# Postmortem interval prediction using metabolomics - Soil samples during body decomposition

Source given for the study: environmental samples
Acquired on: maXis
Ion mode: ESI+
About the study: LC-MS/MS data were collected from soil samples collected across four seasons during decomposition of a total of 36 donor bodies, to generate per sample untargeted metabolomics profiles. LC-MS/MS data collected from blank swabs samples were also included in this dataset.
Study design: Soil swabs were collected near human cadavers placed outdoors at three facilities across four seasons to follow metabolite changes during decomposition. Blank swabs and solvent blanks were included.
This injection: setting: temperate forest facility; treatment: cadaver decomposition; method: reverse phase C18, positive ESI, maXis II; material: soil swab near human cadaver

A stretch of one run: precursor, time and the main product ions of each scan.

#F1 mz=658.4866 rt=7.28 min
658.483;1000
655.430;110
311.255;62
279.227;48
656.416;42
656.452;39
211.110;36
349.194;29
256.239;29
333.176;28
333.209;27
205.089;26
311.214;25
333.242;25
337.092;25
147.116;23
351.259;23
638.499;23

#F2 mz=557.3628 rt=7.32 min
557.358;1000
233.152;96
206.048;94
425.310;90
123.115;89
328.217;88
304.667;86
413.262;86
303.104;85
253.187;77
228.204;76
98.987;75
171.144;72
267.191;72
342.110;68
230.147;67
247.163;67
414.397;66

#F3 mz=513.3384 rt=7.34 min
513.335;1000
283.262;77
511.369;34
109.111;23
254.248;22
284.247;22
495.365;21
350.180;20
369.219;20
284.314;20
215.132;20
300.272;18
283.237;17
497.301;17
249.152;15
97.027;15
177.148;15
511.259;15

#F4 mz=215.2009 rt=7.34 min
131.086;1000

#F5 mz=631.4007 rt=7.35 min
631.400;1000
629.385;184
629.438;142
628.350;140
337.066;121
343.250;105
628.459;88
211.102;83
611.439;83
262.137;82
397.323;75
367.233;74
203.035;72
371.103;72
629.048;70
266.162;69
337.111;68
338.106;64

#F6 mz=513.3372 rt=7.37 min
211.131;1000
279.221;805
441.254;743
199.163;717
451.341;708
511.423;566
163.043;549
167.098;531
227.198;522
243.119;522
510.266;487
171.126;478
201.113;469
360.232;469
510.333;442
441.294;434
477.402;407
99.036;372

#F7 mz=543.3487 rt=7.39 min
543.345;1000
337.101;52
414.332;21
414.298;20
540.449;19
484.996;19
233.097;18
541.401;18
385.170;17
289.203;16
502.294;16
221.080;16
89.062;15
301.194;15
441.249;14
541.514;14
165.092;14
177.082;14

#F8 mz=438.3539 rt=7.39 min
438.355;1000
283.261;631
133.083;172
284.258;139
87.043;135
283.231;121
131.072;115
131.060;114
178.115;114
263.237;105
419.372;101
436.218;95
177.096;94
200.104;92
253.202;92
341.183;92
247.182;89
157.112;84

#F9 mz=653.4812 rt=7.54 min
283.262;1000
337.103;917
284.267;190
338.103;182
653.482;146
415.335;36
133.088;35
285.248;34
170.158;29
416.327;28
371.225;28
261.103;27
372.314;25
177.106;22
309.179;22
650.403;22
285.275;22
456.292;20

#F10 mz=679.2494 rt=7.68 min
365.131;1000
337.103;435
676.469;322
366.134;275
309.279;219
338.109;88
677.453;75
675.476;72
365.064;70
677.435;70
310.270;64
399.305;60
143.076;45
133.081;41
339.100;35
367.142;28
173.119;28
364.994;27

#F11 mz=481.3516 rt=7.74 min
481.349;1000
479.341;74
283.268;25
379.299;24
447.258;23
479.240;23
203.198;20
215.142;19
323.305;19
149.128;18
268.109;17
355.274;17
400.222;17
447.402;17
208.088;17
209.108;17
271.250;17
126.105;16

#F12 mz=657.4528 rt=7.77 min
657.450;1000
227.201;99
655.439;84
199.171;50
375.217;49
371.278;47
507.304;43
291.132;41
207.136;41
343.220;40
185.090;38
345.175;38
139.111;37
324.184;37
569.419;37
339.281;35
643.484;34
117.028;33

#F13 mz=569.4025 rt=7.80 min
569.398;1000
567.325;134
284.272;90
227.201;88
265.260;88
319.221;71
567.395;59
553.408;56
269.184;55
311.290;54
361.265;51
566.352;48
283.254;46
248.249;43
171.136;42
566.411;42
567.212;42
266.215;39

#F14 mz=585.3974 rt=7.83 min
585.395;1000
583.377;32
583.436;22
411.213;17
101.062;16
217.131;15
583.239;13
200.165;13
341.273;13
215.020;12
277.162;12
583.894;12
212.114;11
427.360;11
547.264;11
154.085;11
157.086;11
210.006;11

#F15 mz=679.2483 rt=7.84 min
365.133;1000
337.103;501
366.139;188
338.106;61
367.138;61
676.495;55
677.468;48
366.090;47
227.190;38
337.043;36
283.267;31
293.230;30
176.133;29
317.242;29
676.415;29
311.204;25
399.306;25
163.074;25

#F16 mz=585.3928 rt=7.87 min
585.390;1000
237.003;111
135.083;93
310.138;71
367.134;71
497.227;64
255.009;55
212.141;54
385.155;54
583.552;54
439.195;52
190.996;51
337.110;49
365.079;49
99.041;48
261.105;47
582.441;47
227.194;46

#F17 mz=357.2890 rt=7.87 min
357.289;1000
355.293;213
133.078;187
338.290;170
355.247;149
355.323;135
185.143;130
83.084;123
257.088;64
163.078;61
265.244;54
354.147;40

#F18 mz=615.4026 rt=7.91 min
615.402;1000
613.418;149
317.176;80
233.067;75
613.340;55
331.167;49
193.118;46
344.289;44
294.217;43
303.078;43
409.333;39
327.245;37
305.174;36
597.438;36
270.121;35
239.123;35
227.197;34
117.092;34

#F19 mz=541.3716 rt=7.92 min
541.368;1000
313.276;132
539.328;122
423.126;119
189.107;112
538.405;107
236.202;94
337.091;90
473.317;90
229.014;86
274.271;85
463.282;81
471.253;80
219.119;78
98.972;77
245.196;75
310.271;72
538.331;72

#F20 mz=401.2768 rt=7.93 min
401.276;1000
399.303;50
399.271;47
244.173;30
97.037;23
297.284;23
399.185;22
328.205;20
261.114;19
384.346;16
384.295;15
383.290;15
397.265;14
365.296;10
302.127;9
135.112;9
237.158;8

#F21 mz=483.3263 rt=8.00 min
483.327;1000
481.354;148
423.259;79
481.316;78
465.364;58
173.113;47
209.112;45
228.108;41
463.292;41
167.107;39
212.136;38
289.235;36
442.322;35
173.149;34
151.113;30
318.283;27
187.105;24
450.147;18

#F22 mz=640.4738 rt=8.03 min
640.472;1000
261.113;20
440.306;20
261.061;16
468.315;16
387.236;16
638.889;15
223.141;15
444.308;15
483.192;14
319.133;14
637.553;14
178.113;14
493.307;14
283.159;13
310.285;13
386.271;13
255.225;13

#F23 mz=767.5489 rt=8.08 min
227.199;1000
171.138;960
228.204;146
172.141;87
199.169;48
359.278;31
767.549;31
303.207;22
229.204;18
173.144;17
215.161;15
221.139;14
347.247;14
311.280;13
227.115;12
403.312;12
271.230;11
391.263;11

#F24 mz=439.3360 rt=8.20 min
439.340;1000
98.985;154
401.275;44
111.121;39
379.266;29
199.162;25
437.345;25
117.000;24
149.054;24
318.839;22
401.237;21
419.204;19
437.297;19
401.141;18
239.239;17
422.274;16
437.257;16
437.406;14

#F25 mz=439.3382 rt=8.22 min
439.338;1000
98.983;149
401.276;126
437.343;98
239.142;74
141.093;58
254.237;57
212.126;56
401.199;56
379.264;54
289.254;51
422.403;50
437.209;42
191.179;35
111.084;33
198.171;32
211.110;32
422.365;30

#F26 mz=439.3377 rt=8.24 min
98.982;1000
401.266;330
379.304;318
287.245;227
239.143;224
114.083;199
116.986;199
321.217;170
255.190;156
194.151;148
241.111;145
422.405;139
283.259;136
236.179;134
380.254;128
379.264;122
380.308;122
240.143;117

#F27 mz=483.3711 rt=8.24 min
483.365;1000
105.022;113
480.315;111
358.171;103
417.296;100
430.420;92
229.133;83
449.379;83
230.114;79
197.099;77
191.111;75
467.346;75
481.348;68
466.369;64
420.370;58
310.226;56
481.205;56
479.090;32

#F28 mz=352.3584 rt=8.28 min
352.354;1000
98.986;133
331.298;89
184.176;58
212.207;54
88.108;44
131.089;43
242.200;40
116.985;39
333.174;35
163.137;34
93.056;33
307.159;30
283.291;25
349.294;23
170.153;16

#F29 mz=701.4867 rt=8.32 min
701.481;1000
699.477;86
698.554;61
525.272;59
295.007;43
367.144;40
184.102;39
683.539;37
611.330;37
199.168;36
311.082;35
171.139;34
87.046;32
196.116;31
275.192;30
311.297;29
299.064;29
207.117;28

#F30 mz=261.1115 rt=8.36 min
261.114;1000
240.656;42

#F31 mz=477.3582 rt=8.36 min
477.357;1000
161.074;174
127.077;140
339.115;133
98.986;130
175.110;128
475.367;117
432.993;101
199.166;85
337.096;85
312.330;76
157.094;73
213.166;60
475.272;50

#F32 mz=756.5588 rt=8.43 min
756.560;1000
753.406;77
754.530;64
198.169;51
379.298;48
557.340;48
753.486;48
172.144;47
219.137;47
753.550;45
493.213;43
327.223;40
598.395;38
737.499;38
98.984;37
226.120;36
239.168;36
117.086;35

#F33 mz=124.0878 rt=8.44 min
124.087;1000
123.086;117
124.050;115
124.218;53
124.313;39

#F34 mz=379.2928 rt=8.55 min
98.984;1000
239.105;107
239.137;101
257.142;100
98.946;83
116.994;79
361.194;78
253.185;57
362.237;51
337.228;49
193.122;47
196.119;47
240.148;42
98.932;40
347.340;29
361.233;23
99.018;19
111.118;17

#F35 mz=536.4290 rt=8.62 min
536.425;1000
533.379;94
193.137;54
261.217;49
228.199;48
255.221;45
81.068;42
255.137;40
347.083;40
277.160;39
365.176;39
515.453;39
176.141;38
516.384;33
281.295;32
282.266;29
316.818;28
534.407;21

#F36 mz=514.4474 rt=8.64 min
226.216;1000
514.449;497
282.277;257
198.191;180
227.210;180
323.283;114
170.156;100
226.167;98
161.130;96
199.182;91
333.263;81
283.275;75
388.343;66
250.126;64
149.136;62
254.230;62
295.200;60
193.109;57

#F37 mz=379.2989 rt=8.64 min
98.983;1000
239.141;193
379.295;126
227.204;109
98.956;102
116.994;101
211.135;68
95.075;65
173.139;65
161.132;54
377.307;44
81.071;43
377.362;42
321.201;40
361.211;38
325.216;35
239.116;29
377.394;24

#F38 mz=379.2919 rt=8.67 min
98.984;1000
377.313;167
116.993;113
239.139;97
179.073;80
227.197;76
98.956;75
122.079;66
251.183;66
177.116;62
239.119;47
377.375;47

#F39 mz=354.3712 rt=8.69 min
354.373;1000
285.292;90
284.294;81
352.348;51
109.089;46
98.984;44
298.276;40
331.326;40
167.143;39
123.098;37
284.248;32
352.309;32
251.272;28
304.317;28
285.148;10

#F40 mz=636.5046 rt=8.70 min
255.227;1000
636.500;862
199.170;557
171.139;527
227.197;482
256.236;160
228.203;105
200.171;72
172.138;63
229.194;52
227.158;43
228.172;43
634.430;39
257.246;36
137.139;34
123.082;33
199.117;32
289.224;32

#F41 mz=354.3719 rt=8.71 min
354.369;1000
222.051;202
81.071;130
131.084;84
331.238;84
222.021;76
165.103;70

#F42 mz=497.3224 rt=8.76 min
193.121;1000
170.149;822
227.192;476
232.189;432
133.074;384
95.084;324
235.074;260
266.261;254
463.250;254
495.326;227
347.324;211
171.128;200
437.424;195
137.091;65

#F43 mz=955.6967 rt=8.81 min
227.199;1000
283.261;271
171.139;261
228.204;174
955.684;111
951.614;78
255.236;64
199.168;63
284.266;46
229.201;40
952.598;37
952.652;37
889.621;31
172.138;24
228.170;24
953.600;24
465.328;23
491.358;23

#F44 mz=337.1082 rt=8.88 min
127.112;1000
217.170;901
241.203;754

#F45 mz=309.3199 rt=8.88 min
309.318;1000
165.159;279
151.148;223
179.174;186
291.303;164
291.207;152
149.061;149
307.134;130
291.160;105
307.176;105

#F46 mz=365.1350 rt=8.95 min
365.130;1000
199.160;163
331.299;137
349.335;132
159.117;128
211.141;121
226.213;109
179.140;59

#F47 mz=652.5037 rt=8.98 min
652.510;1000
337.109;68
371.238;47
338.110;22
355.265;21
311.289;19
115.107;16
489.663;15
255.176;14
507.810;14
372.236;13
145.052;12
251.233;12
281.271;12
255.237;12
166.056;11
161.133;11
221.109;10

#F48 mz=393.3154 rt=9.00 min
268.165;1000
268.186;908
269.168;873
268.138;595
98.951;376
155.086;359
295.165;341
269.192;335
343.378;324
173.068;301
267.121;266
215.137;249
251.181;249
238.128;231
99.042;225
253.134;225
197.114;214
297.253;214

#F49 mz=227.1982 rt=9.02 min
227.200;1000
209.153;145
151.113;136

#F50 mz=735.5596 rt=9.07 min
227.199;1000
171.136;160
228.202;147
309.281;78
283.271;63
199.165;63
255.229;61
310.280;44
227.153;43
359.253;38
172.142;32
283.240;24
733.551;23
669.483;20
311.298;19
101.097;18
359.281;18
354.297;17

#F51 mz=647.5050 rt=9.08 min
227.199;1000
228.201;162
171.138;125
283.262;98
199.169;55
255.230;40
117.091;34
173.146;34
115.111;28
337.101;20
233.173;18
283.222;15
229.207;14
175.129;13
284.257;11

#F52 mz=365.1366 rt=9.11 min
243.093;1000
159.099;558
195.086;488

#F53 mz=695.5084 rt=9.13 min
695.502;1000
227.197;144
228.205;98
675.555;39
693.577;31
171.140;28
157.119;25
411.369;24
384.318;20
680.447;20
172.078;19
302.198;19
692.408;18
229.210;18
692.491;17
198.185;16
307.206;16
108.096;16

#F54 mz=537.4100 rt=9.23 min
537.406;1000
97.067;91
295.241;91
251.164;85
345.260;74
271.093;69
311.290;69
518.475;64
183.174;63
256.229;60
535.345;60
512.840;56
282.256;55
347.227;55
376.167;52
256.256;50
269.183;46
282.284;45

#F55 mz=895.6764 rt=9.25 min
255.230;1000
227.199;965
256.233;168
228.203;155
199.169;140
283.260;100
895.673;98
359.283;28
387.307;28
271.229;27
284.262;22
431.343;11
228.152;11
475.361;10

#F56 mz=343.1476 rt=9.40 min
163.073;1000
163.055;432
325.128;159
91.059;85
105.035;76
341.250;34

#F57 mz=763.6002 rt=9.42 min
255.230;1000
227.199;863
171.134;378
311.292;196
283.262;192
256.233;184
199.172;146
228.196;79
312.297;71
281.248;46
359.287;42
115.115;40
284.272;40
172.150;39
173.149;34
171.096;33
229.208;33
215.169;31

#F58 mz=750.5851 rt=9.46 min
750.587;1000
227.198;265
117.088;76
748.523;70
228.202;67
283.261;53
310.285;52
748.609;51
282.251;50
255.217;47
747.536;45
469.276;45
101.057;42
309.270;41
747.599;41
212.212;37
199.175;36
115.105;35

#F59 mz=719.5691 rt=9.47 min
255.233;1000
227.200;831
171.137;337
173.157;275
311.283;272
115.112;219
256.241;174
283.271;159
228.206;117
199.158;91
117.091;84
231.192;73
389.253;68
157.126;66
172.133;66
312.291;66
347.289;60
367.254;59

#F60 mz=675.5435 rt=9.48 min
255.232;1000
227.200;768
283.262;176
228.204;161
256.238;154
199.171;110
171.136;107
365.132;93
311.290;89
312.296;35
256.175;33
226.225;31
172.136;30
299.255;28
284.277;25
441.334;24
337.098;24
199.143;22

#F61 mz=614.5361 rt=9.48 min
226.214;1000
614.532;738
254.246;471
282.279;461
283.266;252
227.198;171
227.221;120
226.158;74
310.297;62
376.294;59
255.205;56
198.186;55
433.371;52
194.139;51
283.198;50
345.189;46
284.245;44
195.140;43

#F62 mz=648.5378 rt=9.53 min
255.231;1000
227.200;794
648.541;423
337.102;295
256.236;173
228.204;71
337.056;57
311.292;57
199.169;45
171.135;34
338.098;34
283.253;32
255.166;23
199.147;20
284.269;20
172.131;19
257.221;19
631.512;18

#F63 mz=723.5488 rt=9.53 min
283.256;1000
227.193;694
261.104;420
175.134;416
721.503;406
201.168;356
227.147;352
117.091;324
173.155;317
199.168;310
206.055;271
721.593;271
533.359;260
412.318;253
209.109;249
177.114;245
242.220;239
557.525;239

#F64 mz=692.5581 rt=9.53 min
227.200;1000
255.228;760
692.552;439
171.135;203
228.202;185
283.259;138
199.173;128
230.147;90
256.235;88
98.983;86
199.144;81
311.302;80
233.087;68
123.121;62
307.200;60
345.130;55
172.145;54
233.114;53

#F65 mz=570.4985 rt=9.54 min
282.279;1000
254.248;963
226.219;907
570.505;715
227.204;280
283.277;267
332.270;262
255.233;216
360.305;210
110.067;191
358.332;171
227.236;139
252.208;134
551.503;130
98.980;128
311.289;128
284.277;123
264.252;114

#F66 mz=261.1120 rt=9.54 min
261.111;1000
158.109;51

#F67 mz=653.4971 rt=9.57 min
653.497;1000
337.102;395
338.105;61
86.107;19
227.194;17
651.475;14
201.166;13
312.248;12
282.162;12
298.237;12
610.477;12
650.546;12
341.185;11
345.219;10
311.281;10
305.204;10
253.184;10
481.377;10

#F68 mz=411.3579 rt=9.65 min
411.363;1000
275.281;174
158.102;94
409.220;81
393.331;74
170.139;70
393.264;68
409.167;68
302.257;67
395.380;61
270.194;59
309.237;46
195.001;30

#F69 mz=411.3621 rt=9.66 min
332.292;1000
149.143;741
135.115;577
226.057;565
283.159;494
286.261;471
105.039;459
198.120;247

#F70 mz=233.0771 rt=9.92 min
233.078;1000
187.095;108
158.074;95
190.099;64

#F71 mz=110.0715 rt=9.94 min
110.068;1000
100.013;313
97.952;206
90.947;198

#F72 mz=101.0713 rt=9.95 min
101.070;1000
100.509;164
101.107;123

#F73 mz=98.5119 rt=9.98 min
87.005;1000
90.944;461
95.980;357
